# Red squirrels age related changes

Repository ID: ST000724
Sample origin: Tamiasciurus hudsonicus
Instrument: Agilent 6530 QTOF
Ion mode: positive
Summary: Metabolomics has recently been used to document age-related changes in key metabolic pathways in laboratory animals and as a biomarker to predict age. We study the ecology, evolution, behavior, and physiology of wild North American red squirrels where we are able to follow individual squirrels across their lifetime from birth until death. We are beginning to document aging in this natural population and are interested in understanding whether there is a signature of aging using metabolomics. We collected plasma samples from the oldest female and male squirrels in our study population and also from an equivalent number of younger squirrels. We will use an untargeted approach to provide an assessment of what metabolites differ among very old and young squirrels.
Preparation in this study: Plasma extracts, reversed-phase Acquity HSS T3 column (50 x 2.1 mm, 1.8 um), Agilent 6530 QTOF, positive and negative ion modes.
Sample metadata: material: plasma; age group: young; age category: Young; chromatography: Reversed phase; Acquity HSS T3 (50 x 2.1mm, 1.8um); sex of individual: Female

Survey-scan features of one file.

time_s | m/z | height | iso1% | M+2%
14 | 158.962 | 3.1e3 | - | -
16 | 170.987 | 1.7e3 | - | -
30 | 145.955 | 7.7e3 | - | -
30 | 140.999 | 7.0e3 | - | -
30 | 186.981 | 6.6e3 | 15 | -
30 | 99.971 | 6.2e3 | - | -
30 | 101.966 | 2.7e3 | - | -
30 | 143.031 | 2.4e3 | - | -
30 | 129.980 | 2.2e3 | - | -
30 | 151.950 | 2.0e3 | - | -
31 | 149.953 | 3.0e3 | - | -
31 | 130.086 | 7.2e3 | - | -
31 | 116.071 | 4.6e3 | - | -
31 | 115.086 | 3.3e3 | - | -
31 | 198.940 | 1.9e3 | - | -
32 | 220.934 | 8.7e3 | - | -
32 | 152.947 | 8.0e3 | - | -
32 | 64.016 | 3.4e3 | - | -
32 | 140.067 | 2.1e3 | - | -
32 | 304.894 | 1.7e3 | - | -
32 | 424.897 | 7.4e3 | - | -
32 | 628.858 | 5.1e3 | - | -
32 | 696.847 | 5.1e3 | - | -
32 | 492.882 | 4.9e3 | - | -
32 | 272.944 | 4.5e3 | - | -
32 | 560.873 | 4.4e3 | - | -
32 | 900.805 | 3.7e3 | - | -
32 | 408.920 | 3.7e3 | - | -
32 | 169.094 | 3.6e3 | - | -
32 | 832.819 | 3.5e3 | - | -
32 | 340.931 | 2.6e3 | - | -
32 | 177.061 | 2.4e3 | - | -
32 | 767.839 | 2.4e3 | - | -
32 | 680.866 | 2.3e3 | - | -
32 | 699.853 | 2.1e3 | - | -
32 | 748.853 | 2.1e3 | - | -
32 | 155.079 | 2.1e3 | - | -
32 | 259.063 | 2.0e3 | - | -
32 | 816.838 | 1.8e3 | - | -
33 | 608.875 | 2.5e3 | - | -
33 | 903.818 | 2.3e3 | - | -
33 | 733.845 | 2.1e3 | - | -
33 | 599.001 | 1.9e3 | - | -
33 | 971.802 | 1.8e3 | - | -
33 | 869.822 | 1.7e3 | - | -
33 | 582.862 | 8.2e3 | - | -
33 | 812.831 | 7.9e3 | - | -
33 | 880.818 | 7.2e3 | - | -
33 | 650.851 | 6.3e3 | - | -
33 | 676.857 | 5.8e3 | - | -
33 | 839.334 | 5.3e3 | - | -
33 | 703.362 | 4.4e3 | - | -
33 | 258.899 | 2.6e3 | - | -
33 | 949.305 | 1.8e3 | - | -
34 | 174.937 | 8.5e3 | - | -
34 | 106.951 | 7.3e3 | - | -
34 | 310.913 | 6.5e3 | - | -
34 | 122.925 | 1.8e3 | - | -
34 | 694.833 | 7.4e3 | - | -
34 | 490.870 | 7.1e3 | - | -
35 | 480.842 | 7.1e3 | - | -
35 | 606.787 | 6.7e3 | - | -
35 | 222.867 | 5.8e3 | - | -
35 | 148.935 | 5.8e3 | - | -
36 | 120.004 | 3.7e3 | - | -
36 | 112.896 | 2.9e3 | - | -
36 | 780.446 | 8.5e3 | - | -
36 | 98.918 | 5.2e3 | - | -
36 | 266.158 | 2.2e3 | - | -
36 | 842.592 | 1.7e3 | - | -
37 | 142.044 | 5.0e3 | - | -
37 | 844.590 | 2.8e3 | - | -
37 | 670.710 | 2.4e3 | - | -
37 | 612.749 | 2.1e3 | - | -
37 | 610.752 | 1.9e3 | - | -
37 | 672.707 | 1.6e3 | - | -
39 | 183.066 | 4.0e3 | - | -
40 | 238.975 | 1.8e3 | - | -
40 | 236.145 | 3.1e3 | - | -
40 | 361.156 | 2.2e3 | - | -
40 | 334.055 | 2.2e3 | - | -
40 | 381.065 | 1.7e3 | - | -
41 | 321.199 | 6.0e3 | - | -
41 | 366.106 | 4.1e3 | - | -
41 | 527.153 | 3.7e3 | 24 | -
41 | 197.084 | 2.8e3 | - | -
41 | 189.116 | 2.4e3 | - | -
41 | 278.209 | 2.4e3 | - | -
41 | 219.027 | 5.8e3 | - | -
41 | 460.201 | 4.0e3 | - | -
41 | 198.860 | 2.3e3 | - | -
41 | 74.022 | 2.1e3 | - | -
41 | 102.088 | 1.8e3 | - | -
42 | 194.117 | 4.3e3 | - | -
42 | 404.174 | 1.9e3 | 29 | -
42 | 220.013 | 1.8e3 | - | -
43 | 190.991 | 8.0e3 | - | -
43 | 178.120 | 5.5e3 | 19 | -
43 | 191.034 | 3.5e3 | - | -
43 | 76.074 | 2.8e3 | - | -
